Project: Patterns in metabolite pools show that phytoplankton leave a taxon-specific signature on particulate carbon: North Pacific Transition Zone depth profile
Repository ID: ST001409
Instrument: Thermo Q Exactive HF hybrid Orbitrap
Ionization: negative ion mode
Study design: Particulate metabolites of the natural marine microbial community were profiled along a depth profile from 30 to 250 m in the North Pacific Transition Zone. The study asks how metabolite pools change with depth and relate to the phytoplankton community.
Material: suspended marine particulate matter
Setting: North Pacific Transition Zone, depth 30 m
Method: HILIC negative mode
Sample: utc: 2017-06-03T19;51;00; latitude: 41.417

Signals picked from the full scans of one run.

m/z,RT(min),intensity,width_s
60.870,20.13,6.8e5,16
83.024,20.14,1.4e6,5
98.966,20.24,4.1e6,85
60.967,20.29,1.4e6,9
107.035,20.29,1.1e6,13
61.017,20.30,1.1e6,6
60.870,20.35,7.8e5,7
61.996,20.38,9.5e5,644
60.982,20.38,8.7e5,11
60.983,20.48,1.1e6,15
107.035,20.54,1.2e6,10
60.967,20.54,1.2e6,8
132.056,20.54,8.3e5,14
61.017,20.54,6.8e5,10
90.970,20.60,1.4e6,144
60.983,20.64,8.6e5,5
60.870,20.64,8.4e5,5
96.959,20.70,4.7e6,21
60.983,20.70,1.2e6,7
60.870,20.79,7.7e5,14
96.959,20.87,4.5e6,15
61.017,20.90,1.0e6,10
60.967,20.92,1.2e6,7
61.001,20.92,7.7e5,6
60.870,20.93,7.5e5,14
106.040,21.04,4.1e6,19
107.035,21.06,1.7e6,23
60.967,21.08,1.3e6,5
114.935,21.09,8.1e5,97
96.959,21.12,4.1e6,8
60.983,21.17,1.1e6,23
98.966,21.19,3.7e6,87
145.051,21.20,7.3e5,9
61.017,21.20,6.8e5,13
96.959,21.31,4.3e6,20
60.967,21.33,1.1e6,10
60.983,21.36,1.2e6,19
61.001,21.36,8.1e5,4
106.040,21.49,5.4e6,9
83.024,21.49,2.4e6,5
109.040,21.49,2.0e6,10
107.035,21.49,1.6e6,10
60.967,21.49,1.2e6,8
68.013,21.49,1.2e6,5
91.029,21.49,1.0e6,7
136.051,21.49,8.1e5,7
132.056,21.49,7.8e5,11
122.035,21.49,7.5e5,5
148.051,21.49,7.3e5,3
92.024,21.49,7.0e5,6
82.029,21.49,6.8e5,6
65.013,21.49,6.7e5,6
61.017,21.52,8.8e5,19
60.983,21.57,9.9e5,8
60.870,21.57,6.8e5,10
96.959,21.60,3.5e6,6
60.967,21.64,1.0e6,7
96.959,21.72,3.3e6,6
80.011,21.72,8.8e5,7
60.992,21.91,7.2e8,651
150.962,21.91,2.0e6,10
220.919,21.92,1.1e6,9
166.957,21.94,1.8e7,10
190.955,21.94,5.7e6,8
140.977,21.94,2.2e6,8
352.863,21.94,1.9e6,8
392.856,21.94,1.2e6,7
162.959,21.95,7.2e7,9
228.932,21.95,6.6e7,8
400.869,21.95,6.2e7,6
294.904,21.95,4.6e7,7
334.897,21.95,4.4e7,7
347.886,21.95,2.9e7,5
188.939,21.95,2.8e7,9
100.985,21.95,2.7e7,9
367.883,21.95,2.5e7,5
268.925,21.95,2.2e7,7
144.975,21.95,1.7e7,6
612.798,21.95,1.5e7,4
440.861,21.95,1.4e7,7
122.967,21.95,1.4e7,10
506.833,21.95,1.3e7,6
184.968,21.95,8.5e6,8
272.922,21.95,7.8e6,8
484.851,21.95,7.2e6,5
80.011,21.95,7.1e6,10
824.727,21.95,6.9e6,5
546.826,21.95,6.2e6,6
256.927,21.95,5.3e6,8
718.763,21.95,4.8e6,5
559.815,21.95,4.4e6,5
296.920,21.95,4.0e6,7
312.915,21.95,4.0e6,6
202.952,21.95,3.6e6,9
206.950,21.95,3.6e6,7
362.892,21.95,3.6e6,7
60.008,21.95,3.3e6,34
356.905,21.95,3.3e6,6
314.901,21.95,3.2e6,5
84.990,21.95,3.1e6,11
